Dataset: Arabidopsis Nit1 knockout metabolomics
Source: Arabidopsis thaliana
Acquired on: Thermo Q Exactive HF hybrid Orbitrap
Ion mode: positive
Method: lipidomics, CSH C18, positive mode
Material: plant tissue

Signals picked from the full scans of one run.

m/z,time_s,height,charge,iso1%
203.1798,631,2.3e6,-,-
245.2269,631,1.2e6,1,18
219.2111,631,1.2e6,1,17
279.2322,631,1.2e6,1,20
205.1955,631,1.1e6,-,-
271.2425,631,1.1e6,1,23
231.2109,631,9.3e5,-,-
193.1956,631,8.4e5,-,-
163.1483,631,8.1e5,-,-
149.1328,631,7.3e5,-,-
399.3990,631,6.7e5,1,30
135.1170,631,5.7e5,-,-
694.6513,632,3.8e6,1,54
177.1642,632,8.1e5,-,-
699.6065,633,1.3e6,1,58
677.6245,633,5.9e5,-,-
619.6188,634,6.2e5,1,40
413.2668,635,1.6e6,1,32
790.7449,636,2.1e6,1,53
880.7920,636,1.7e6,1,69
698.6829,636,1.5e6,1,52
795.7006,636,7.2e5,1,54
816.7610,638,3.2e6,1,60
409.3836,638,3.1e6,1,33
821.7164,638,8.9e5,1,74
749.6245,638,1.6e6,1,50
782.7611,638,7.1e5,1,53
1028.8488,639,1.2e6,1,38
1022.8918,640,4.6e6,1,82
410.7786,640,1.8e6,2,55
214.0804,640,1.7e6,-,-
392.7785,640,1.5e6,1,14
327.3049,640,8.9e5,1,26
425.8021,640,7.4e5,1,30
426.3041,640,6.6e5,2,34
847.7318,640,3.3e6,1,65
784.5501,640,1.5e6,1,60
1027.8470,640,1.5e6,-,-
395.3678,640,1.4e6,-,-
463.4305,640,6.6e5,1,44
214.1020,640,1.4e6,-,-
820.5505,640,6.3e5,1,62
714.6770,641,5.8e5,1,54
715.5802,641,1.3e6,1,58
677.6249,641,1.1e6,1,66
722.6835,641,6.5e5,-,-
217.1953,641,5.7e5,-,-
149.1328,642,6.0e5,-,-
173.6595,643,2.0e6,2,11
243.2111,643,1.6e6,-,-
285.2580,643,1.5e6,1,21
161.1327,643,1.4e6,-,-
173.9103,643,9.8e5,-,-
175.1487,643,9.3e5,-,-
203.1797,643,8.6e5,-,-
173.9151,643,6.8e5,-,-
189.1640,643,6.1e5,-,-
1074.0004,643,2.5e6,1,86
299.2737,643,1.8e6,1,20
173.6644,643,1.3e6,2,11
562.5358,643,1.2e6,1,43
135.1170,643,1.1e6,-,-
147.1170,643,1.1e6,-,-
257.2267,643,1.0e6,1,27
795.6998,643,6.7e5,-,-
721.6618,643,6.3e5,-,-
214.1057,643,7.9e5,-,-
214.0743,644,6.5e5,-,-
778.7443,645,1.0e6,1,55
808.5501,645,9.1e5,1,54
992.8445,645,5.4e6,1,79
747.6092,645,1.4e6,1,55
885.7481,645,7.7e5,1,61
824.7715,645,7.6e5,1,57
404.7785,646,6.3e5,-,-
738.7138,646,9.3e5,1,50
998.8038,646,1.4e6,-,-
214.1015,647,1.3e6,-,-
411.3997,648,1.2e6,1,40
708.6669,648,7.1e5,-,-
749.6969,648,1.6e6,1,63
713.6223,648,9.4e5,1,57
907.7743,648,6.2e5,1,60
876.8030,649,7.3e5,-,-
409.3835,649,3.7e6,1,31
902.8186,649,1.3e6,1,73
928.8345,650,1.2e6,1,82
830.7766,650,5.6e5,1,71
997.7998,650,1.8e6,-,-
848.5816,650,1.4e6,1,60
933.7898,650,7.4e5,1,62
424.7943,652,5.5e6,2,52
324.2174,652,1.3e6,1,27
477.4466,653,6.5e5,1,41
822.5658,653,7.6e5,1,52
778.7449,653,5.8e5,1,44
954.8505,653,7.0e5,1,73
411.7864,654,1.9e6,2,58
701.6222,655,1.4e6,1,53
983.8207,655,8.7e5,1,83
978.8652,655,3.6e6,1,70
214.1022,655,1.4e6,-,-
216.0949,656,1.1e6,-,-
423.3992,657,2.9e6,1,33
409.3836,657,1.5e6,1,33
696.6668,657,1.3e6,1,57
613.5719,657,1.2e6,-,-
383.3679,657,1.1e6,1,28
868.8285,657,9.7e5,-,-
939.9127,657,8.1e5,1,62
913.7790,659,2.0e6,1,76
403.7708,659,2.0e6,2,47
830.7767,659,1.2e6,1,59
150.0269,659,4.1e6,-,-
806.5348,659,2.8e6,1,48
614.5751,659,5.7e5,1,37
784.5504,661,9.7e5,1,51
392.7785,661,7.7e5,2,45
562.5357,662,1.4e6,1,46
191.0706,662,1.4e6,-,-
395.3679,662,1.4e6,1,38
844.7922,662,1.2e6,-,-
327.3051,662,1.1e6,1,33
845.7946,662,1.1e6,1,46
325.2896,662,7.8e5,1,28
839.7056,662,6.6e5,1,65
464.4343,662,6.4e5,-,-
339.3052,662,6.0e5,1,36
177.1642,662,5.6e5,-,-
463.4306,662,1.1e6,-,-
726.7139,662,1.1e6,1,56
421.3836,662,6.0e5,1,30
850.5974,665,2.0e6,1,49
913.7788,666,2.0e6,1,61
410.7785,666,9.4e5,2,48
1025.8316,668,2.1e6,1,89
747.6091,668,1.7e6,-,-
696.6671,668,9.7e5,1,61
409.3838,668,6.9e5,-,-
990.9377,668,6.3e5,1,71
681.6344,668,5.9e5,-,-
562.5358,668,1.1e6,1,55
953.8108,668,9.7e5,1,75
748.6126,669,8.9e5,1,34
327.3052,669,7.4e5,1,22
930.8506,670,7.9e5,1,72
1000.8502,671,9.9e5,1,83
956.8660,671,8.9e5,1,73
808.5505,672,4.4e6,1,46
404.7787,672,3.3e6,2,41
858.8081,674,1.5e6,1,63
132.1385,676,6.9e5,-,-
722.6827,676,3.5e6,1,59
727.6381,676,2.0e6,-,-
848.5816,676,6.8e5,1,62
915.7945,677,1.6e6,1,70
279.1529,677,9.8e5,-,-
613.5719,677,9.1e5,1,51
424.7943,677,2.0e6,2,47
1006.8970,678,1.4e6,1,90
728.6415,678,1.1e6,-,-
846.8079,678,3.0e6,1,65
826.5973,678,1.2e6,1,45
851.7634,678,6.3e5,1,60
411.7863,679,9.8e5,2,53
413.8020,679,2.7e6,2,49
160.0231,681,6.5e5,-,-
279.1776,681,5.7e5,-,-
236.0729,681,1.7e6,1,14
214.1022,681,1.4e6,-,-
216.9231,681,8.8e5,-,-
219.0479,681,8.6e5,-,-
131.1626,682,2.7e6,-,-
214.1058,682,6.1e5,-,-
163.1331,682,1.9e6,-,-
863.7634,682,9.1e5,1,64
858.8079,683,2.9e6,1,68
898.8392,684,2.5e6,1,73
413.2669,684,3.0e6,-,-
302.1450,684,2.0e6,-,-
806.5343,684,1.4e6,1,44
403.7708,684,9.2e5,2,50
613.5720,684,9.2e5,1,50
323.1971,684,6.5e5,1,21
352.2489,684,5.7e5,-,-
209.0812,684,1.8e6,1,10
915.7947,684,1.7e6,1,73
191.0706,684,1.4e6,1,16
545.5091,686,4.2e6,1,42
846.8076,686,3.7e6,1,75
851.7629,686,1.4e6,1,62
214.0804,686,1.8e6,-,-
141.0006,687,4.4e6,-,-
214.1057,688,6.0e5,-,-
1003.8973,688,8.4e5,-,-
681.6348,689,4.9e6,1,59
698.6615,689,2.1e6,1,44
997.8155,689,9.9e5,1,79
1004.9091,689,8.8e5,-,-
850.5974,689,7.2e5,1,69
